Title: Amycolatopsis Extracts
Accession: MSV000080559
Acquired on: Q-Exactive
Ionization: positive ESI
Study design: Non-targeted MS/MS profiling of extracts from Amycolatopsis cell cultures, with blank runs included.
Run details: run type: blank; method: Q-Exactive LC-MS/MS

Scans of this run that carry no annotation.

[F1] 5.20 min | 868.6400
HIGH: 302.151 204.175
MID: 868.644 222.185

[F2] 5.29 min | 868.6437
HIGH: 302.151 204.175
MID: 868.644 222.185
LOW: 178.159

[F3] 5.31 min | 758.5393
HIGH: 715.489 229.088 185.098
MID: 617.510 595.530 230.095 186.107 164.008 126.025 120.966

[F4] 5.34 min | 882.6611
HIGH: 302.151 204.175
MID: 882.661
LOW: 222.185 178.159

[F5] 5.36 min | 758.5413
HIGH: 715.489 229.088 185.098
MID: 658.499 617.512 595.531 230.096 186.106 126.025 120.966

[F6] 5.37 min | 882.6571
HIGH: 302.151 204.175
MID: 882.659 222.185
LOW: 178.159

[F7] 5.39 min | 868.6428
HIGH: 302.151 204.175
MID: 868.643 222.186

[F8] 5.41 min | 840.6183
HIGH: 260.104 162.128
MID: 840.613 304.167 302.151 206.190 180.138
LOW: 303.154 204.175 136.112

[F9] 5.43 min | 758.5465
HIGH: 229.088 185.098
MID: 715.490 658.498 617.512 230.096 186.106 170.075 170.015 126.025

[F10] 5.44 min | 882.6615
HIGH: 302.151 204.175
MID: 882.659 222.186
LOW: 178.159

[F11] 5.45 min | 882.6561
HIGH: 302.151 204.175
MID: 882.660 222.186
LOW: 178.159

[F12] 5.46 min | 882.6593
HIGH: 302.151 204.175
MID: 882.659 222.186
LOW: 178.159

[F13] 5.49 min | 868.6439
HIGH: 302.151 204.175
MID: 868.643 222.185
LOW: 178.159

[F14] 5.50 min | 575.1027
HIGH: 575.102
LOW: 408.762 405.039 139.130 95.086

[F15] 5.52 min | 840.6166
HIGH: 260.104 162.128
MID: 840.613 304.167 302.151 206.191
LOW: 303.154 204.175 180.138 136.112

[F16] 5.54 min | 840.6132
HIGH: 260.105 162.128
MID: 840.613 304.167 302.151 206.191
LOW: 303.154 204.175 180.138 136.112

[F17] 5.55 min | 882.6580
HIGH: 302.151 204.175
MID: 882.658 222.185
LOW: 178.159

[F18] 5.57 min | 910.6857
HIGH: 302.151 204.175
MID: 910.689 358.214 222.185

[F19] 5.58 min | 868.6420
HIGH: 302.151 204.175
MID: 868.643 222.186
LOW: 178.159

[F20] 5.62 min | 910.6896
HIGH: 302.151 204.175
MID: 910.689 222.185
LOW: 358.214

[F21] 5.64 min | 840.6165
HIGH: 304.167 260.104 162.128
MID: 840.613 302.151 206.191
LOW: 303.154 180.138 136.112 95.086

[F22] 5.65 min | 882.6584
HIGH: 302.151 204.175
MID: 882.658 222.185
LOW: 178.159

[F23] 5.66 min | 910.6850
HIGH: 302.151 204.175
MID: 910.688 358.214 222.185
LOW: 356.199 178.159

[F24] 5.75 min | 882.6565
HIGH: 302.151 204.175
MID: 882.658 222.185
LOW: 283.263 178.159

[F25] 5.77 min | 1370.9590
HIGH: 663.454 607.391 551.328 495.266 439.203
MID: 708.512 383.141
LOW: 327.078

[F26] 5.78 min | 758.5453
HIGH: 229.088 185.098
MID: 658.497 230.096 186.106 170.075 127.033 126.025
LOW: 170.015 152.004

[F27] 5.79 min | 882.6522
HIGH: 302.151 204.175
MID: 882.657 222.185
LOW: 283.263 178.159

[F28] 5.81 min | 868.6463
HIGH: 302.151 204.175
MID: 868.640 222.185
LOW: 178.159

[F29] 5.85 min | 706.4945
HIGH: 663.454 607.391 551.328 495.266 439.203 383.141
MID: 327.079
LOW: 565.522 497.272 269.247

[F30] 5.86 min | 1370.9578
HIGH: 663.454 607.391 551.328 495.266 439.203
MID: 708.511 383.141
LOW: 327.077

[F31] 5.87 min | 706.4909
HIGH: 663.454 607.391 551.328 495.266 439.203 383.141
MID: 327.077
LOW: 565.521 269.247

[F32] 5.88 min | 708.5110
HIGH: 664.457 608.395 552.332 496.269 495.266 440.207 439.203
MID: 551.328 384.144 383.141

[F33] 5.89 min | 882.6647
HIGH: 302.151 204.175
MID: 882.658 283.263 222.186
LOW: 178.159

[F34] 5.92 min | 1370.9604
HIGH: 663.454 607.391 551.329 495.266 439.203
MID: 708.512 383.141
LOW: 327.076

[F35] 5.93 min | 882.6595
HIGH: 302.151 204.175
MID: 882.658 222.186
LOW: 283.263 178.159

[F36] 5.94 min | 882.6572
HIGH: 302.151 204.175
MID: 882.657 222.185
LOW: 178.159

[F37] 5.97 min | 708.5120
HIGH: 663.454 607.391 551.328 495.266 439.203
MID: 567.499 383.141 327.078

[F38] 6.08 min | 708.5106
HIGH: 663.454 607.391 551.329 495.266 439.203
MID: 567.498 383.141 327.077
LOW: 284.266 283.263

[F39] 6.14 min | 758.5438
HIGH: 229.088 185.098
MID: 230.096 186.106 127.033 126.025
LOW: 658.499 170.074 170.015 152.004

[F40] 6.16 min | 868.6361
HIGH: 302.151 204.175
MID: 868.641 222.186

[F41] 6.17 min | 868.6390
HIGH: 302.151 204.175
MID: 868.642 222.186

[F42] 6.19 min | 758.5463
HIGH: 229.088 185.098
MID: 230.096 186.106 127.033 126.025
LOW: 658.498 170.075 170.014 152.004

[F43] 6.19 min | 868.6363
HIGH: 302.151 204.175
MID: 868.642 222.185

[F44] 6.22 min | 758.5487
HIGH: 229.088 185.098
MID: 658.502 230.096 186.106 170.075 127.032 126.025
LOW: 170.014 152.004

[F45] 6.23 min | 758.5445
HIGH: 229.088 185.098
MID: 658.500 230.096 186.106 126.025
LOW: 170.075 170.014 152.004 127.032

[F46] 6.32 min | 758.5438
HIGH: 229.088 185.098
MID: 230.096 186.106 127.032 126.025
LOW: 658.498 170.074 170.015 81.070

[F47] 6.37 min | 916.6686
HIGH: 769.547 455.336 427.306 309.278 113.096 85.101 83.049
MID: 797.576 327.253 85.065

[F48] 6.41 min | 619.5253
HIGH: 517.462 284.266 283.263 275.164 237.112 229.159 209.117 191.107 149.096
MID: 247.169

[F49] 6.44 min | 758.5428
HIGH: 229.088 185.098
MID: 509.454 230.096 186.106 170.075 170.015 127.032 126.025 81.070

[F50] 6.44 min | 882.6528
HIGH: 302.151
MID: 882.656 204.175
LOW: 222.185 178.159

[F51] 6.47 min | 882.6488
HIGH: 302.151 204.175
MID: 882.659 222.186
LOW: 178.158

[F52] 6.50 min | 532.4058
HIGH: 440.343 173.133 171.117 159.117 157.101 145.101 143.086 133.101 119.086 105.070

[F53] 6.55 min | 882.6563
HIGH: 302.151 204.175
MID: 882.659 222.185
LOW: 178.159

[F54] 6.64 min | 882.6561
HIGH: 302.151 204.175
MID: 882.658
LOW: 222.186 178.159 125.000

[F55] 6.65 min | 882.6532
HIGH: 302.151 204.175
MID: 882.659 222.186
LOW: 178.159

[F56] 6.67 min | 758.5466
HIGH: 229.088 185.098
MID: 658.501 230.096 186.106 127.033 126.025
LOW: 170.074 170.015

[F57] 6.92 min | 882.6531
HIGH: 302.151 204.175
MID: 882.657 222.185
LOW: 312.298 311.295 178.159

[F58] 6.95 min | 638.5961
HIGH: 311.294 310.311 283.263
MID: 593.597 519.475 327.339 309.326 95.086
LOW: 463.414 81.070

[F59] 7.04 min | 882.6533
HIGH: 302.151 204.175
MID: 882.660
LOW: 222.186 178.159

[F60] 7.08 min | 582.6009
HIGH: 537.536 282.279 281.295
MID: 299.305 283.263 255.232
LOW: 310.308 254.248
